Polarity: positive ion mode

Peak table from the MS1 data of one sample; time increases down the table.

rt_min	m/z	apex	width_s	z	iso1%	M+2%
16.77	259.154	1.3e1	6	-	-	-
16.77	645.614	1.3e1	8	-	-	-
16.78	646.611	2.3e1	5	-	-	-
16.78	217.106	2.3e1	13	-	-	-
16.78	484.466	1.8e1	10	-	-	-
16.78	682.643	9.1e0	5	-	-	-
16.78	112.111	8.1e0	5	-	-	-
16.79	157.087	1.3e1	9	-	-	-
16.79	124.085	1.1e1	9	-	-	-
16.79	170.096	1.6e1	3	-	-	-
16.79	544.485	1.3e1	6	-	-	-
16.79	500.501	7.4e0	5	-	-	-
16.80	589.532	1.9e1	5	-	-	-
16.80	621.613	1.7e1	5	-	-	-
16.80	692.683	1.5e1	4	-	-	-
16.80	573.493	1.4e1	6	-	-	-
16.80	678.694	1.3e1	4	-	-	-
16.80	493.439	1.0e1	5	-	-	-
16.80	585.501	1.0e1	5	-	-	-
16.80	468.450	9.1e0	7	-	-	-
16.81	552.539	3.4e1	7	-	-	-
16.81	618.598	3.0e1	11	-	-	-
16.81	111.019	2.3e1	12	-	-	-
16.81	563.523	1.8e1	6	-	-	-
16.81	504.446	1.1e1	8	-	-	-
16.81	671.574	6.1e0	5	-	-	-
16.82	574.514	2.1e1	3	-	-	-
16.82	666.696	1.8e1	4	-	-	-
16.82	551.187	1.7e1	3	-	-	-
16.82	549.500	1.7e1	2	-	-	-
16.83	608.602	3.9e1	6	-	-	-
16.83	634.615	3.3e1	7	-	-	-
16.83	648.631	3.2e1	6	-	-	-
16.83	652.669	1.7e1	4	-	-	-
16.83	668.609	1.0e1	4	-	-	-
16.83	274.179	6.9e0	6	-	-	-
16.84	229.146	1.4e1	4	-	-	-
16.84	265.964	1.4e1	5	-	-	-
16.84	650.640	2.9e1	3	-	-	-
16.84	554.559	2.4e1	7	-	-	-
16.84	406.335	2.2e1	5	-	-	-
16.84	672.634	1.7e1	9	-	-	-
16.84	392.283	1.7e1	4	-	-	-
16.84	105.956	1.0e1	3	-	-	-
16.84	140.998	7.1e0	3	-	-	-
16.85	536.517	2.1e1	11	-	-	-
16.85	663.665	9.1e0	4	-	-	-
16.85	640.697	7.1e0	5	-	-	-
16.86	393.294	3.4e1	4	-	-	-
16.86	636.636	2.8e1	8	-	-	-
16.86	579.561	2.4e1	7	-	-	-
16.86	103.958	2.1e1	2	-	-	-
16.86	588.519	2.0e1	9	-	-	-
16.86	522.500	1.6e1	4	-	-	-
16.86	679.694	1.0e1	5	-	-	-
16.87	582.589	3.6e1	9	-	-	-
16.88	606.595	3.8e1	6	-	-	-
16.88	578.556	3.2e1	7	-	-	-
16.88	562.530	2.3e1	6	-	-	-
16.88	560.523	1.6e1	4	-	-	-
16.88	597.513	1.2e1	7	-	-	-
16.88	583.612	9.7e0	6	-	-	-
16.88	436.361	8.1e0	4	-	-	-
16.89	146.981	3.1e1	12	-	-	-
16.89	602.556	2.6e1	8	-	-	-
16.89	692.671	1.8e1	7	-	-	-
16.89	643.587	1.5e1	7	-	-	-
16.89	625.652	1.4e1	3	-	-	-
16.89	173.074	1.2e1	7	-	-	-
16.89	436.339	1.0e1	5	-	-	-
16.89	100.506	4.9e0	3	-	-	-
16.90	580.574	3.6e1	13	-	-	-
16.90	525.499	1.6e1	4	-	-	-
16.90	505.445	1.1e1	4	-	-	-
16.90	658.622	2.8e1	5	-	-	-
16.90	678.678	1.9e1	5	-	-	-
16.90	149.931	1.2e1	2	-	-	-
16.91	541.414	7.1e0	6	-	-	-
16.92	136.025	1.3e1	4	-	-	-
16.92	438.387	1.0e1	5	-	-	-
16.92	185.119	9.1e0	4	-	-	-
16.93	606.579	3.6e1	5	-	-	-
16.93	632.616	2.7e1	4	-	-	-
16.93	522.482	2.0e1	3	-	-	-
16.94	592.580	3.5e1	7	-	-	-
16.94	591.544	2.6e1	6	-	-	-
16.95	618.581	3.9e1	8	-	-	-
16.95	666.661	2.3e1	5	-	-	-
16.95	561.503	1.8e1	3	-	-	-
16.95	103.954	1.8e1	4	-	-	-
16.95	682.638	9.6e0	5	-	-	-
16.95	393.297	3.4e1	7	-	-	-
16.95	604.572	3.0e1	8	-	-	-
16.95	577.542	2.5e1	2	-	-	-
16.95	548.523	1.9e1	4	-	-	-
16.95	537.499	1.4e1	4	-	-	-
16.95	559.488	1.4e1	4	-	-	-
16.95	124.087	1.2e1	12	-	-	-
16.96	616.583	2.2e1	4	-	-	-
16.96	507.466	1.0e1	10	-	-	-
16.97	619.593	2.6e1	5	-	-	-
16.97	171.143	1.0e1	5	-	-	-
16.98	554.545	1.6e1	3	-	-	-
16.98	136.018	1.3e1	9	-	-	-
16.98	452.401	1.0e1	9	-	-	-
16.98	105.950	5.4e0	5	-	-	-
16.99	638.671	2.0e1	4	-	-	-
17.00	312.178	2.2e1	4	-	-	-
17.01	193.156	3.8e1	4	-	-	-
17.01	592.572	2.6e1	3	-	-	-
17.01	391.285	3.8e1	4	-	-	-
17.01	575.423	1.8e1	3	-	-	-
17.01	703.696	1.1e1	2	-	-	-
17.02	652.668	2.4e1	5	-	-	-
17.02	111.013	1.0e1	4	-	-	-
17.02	492.441	9.9e0	3	-	-	-
17.03	229.134	1.1e1	3	-	-	-
17.04	588.540	2.7e1	4	-	-	-
17.05	582.583	3.8e1	6	-	-	-
17.05	399.310	3.3e1	7	-	-	-
17.05	674.632	2.3e1	6	-	-	-
17.05	635.631	2.1e1	3	-	-	-
17.05	341.340	1.3e1	4	-	-	-
17.05	528.561	1.0e1	5	-	-	-
17.06	688.656	2.7e1	6	-	-	-
17.06	577.537	2.6e1	5	-	-	-
17.06	111.020	1.6e1	10	-	-	-
17.06	544.486	1.6e1	5	-	-	-
17.06	171.149	1.3e1	5	-	-	-
17.06	599.526	1.2e1	4	-	-	-
17.06	513.504	9.1e0	6	-	-	-
17.06	596.606	3.9e1	4	-	-	-
17.06	632.608	3.7e1	6	-	-	-
17.06	604.566	3.6e1	6	-	-	-
17.06	646.621	3.3e1	7	-	-	-
17.06	658.617	3.1e1	4	-	-	-
17.06	217.105	3.1e1	7	-	-	-
17.06	536.508	2.4e1	5	-	-	-
17.06	112.087	1.6e1	9	-	-	-
17.07	215.127	2.1e1	4	-	-	-
17.07	601.537	2.0e1	6	-	-	-
17.07	149.927	1.2e1	7	-	-	-
17.08	704.699	1.9e1	3	-	-	-
17.08	551.527	1.9e1	6	-	-	-
17.08	526.417	1.7e1	3	-	-	-
17.08	234.969	8.6e0	3	-	-	-
17.09	576.532	3.8e1	6	-	-	-
17.09	605.575	3.3e1	6	-	-	-
17.09	714.665	2.1e1	2	-	-	-
17.09	546.497	1.6e1	6	-	-	-
17.10	182.192	3.9e1	9	-	-	-
17.10	391.285	2.8e1	7	-	-	-
17.10	574.529	2.6e1	8	-	-	-
17.10	553.533	2.2e1	5	-	-	-
17.11	633.596	3.2e1	8	-	-	-
17.11	577.530	2.8e1	4	-	-	-
17.11	103.958	2.6e1	14	-	-	-
17.11	549.506	2.5e1	3	-	-	-
17.11	696.668	1.9e1	4	-	-	-
17.11	500.515	1.1e1	5	-	-	-
17.11	170.100	1.0e1	4	-	-	-
17.11	184.992	9.1e0	4	-	-	-
17.12	648.636	3.7e1	4	-	-	-
17.12	664.664	3.4e1	4	-	-	-
17.12	565.537	2.9e1	12	-	-	-
17.12	587.530	2.7e1	5	-	-	-
17.12	535.504	2.0e1	3	-	-	-
17.12	627.555	1.7e1	7	-	-	-
17.12	102.094	1.6e1	5	-	-	-
17.12	575.394	1.3e1	5	-	-	-
17.12	466.421	1.1e1	5	-	-	-
17.12	129.989	2.8e1	9	-	-	-
17.12	521.475	1.8e1	3	-	-	-
17.12	147.932	1.3e1	10	-	-	-
17.13	551.514	2.3e1	6	-	-	-
17.13	656.591	2.0e1	5	-	-	-
17.13	732.732	1.2e1	5	-	-	-
17.14	531.391	3.1e1	7	-	-	-
17.14	704.688	2.4e1	2	-	-	-
17.14	628.577	2.4e1	4	-	-	-
17.14	737.550	2.2e1	4	-	-	-
17.14	617.572	1.9e1	4	-	-	-
17.14	691.689	1.9e1	5	-	-	-
17.15	630.587	3.9e1	13	-	-	-
17.15	660.633	3.8e1	7	-	-	-
17.15	550.535	3.3e1	6	-	-	-
17.15	680.477	3.0e1	7	-	-	-
17.15	736.537	2.3e1	3	-	-	-
17.15	540.433	2.0e1	8	-	-	-
17.15	675.636	1.7e1	3	-	-	-
17.15	734.722	1.4e1	2	-	-	-
17.16	676.670	3.9e1	10	-	-	-
17.16	553.538	2.9e1	7	-	-	-
17.16	406.327	2.8e1	4	-	-	-
17.16	589.546	2.7e1	9	-	-	-
17.17	571.482	2.2e1	11	-	-	-
17.17	600.552	1.7e1	6	-	-	-
17.17	700.680	1.5e1	5	-	-	-
17.17	400.318	1.1e1	3	-	-	-
17.17	588.536	3.2e1	8	-	-	-
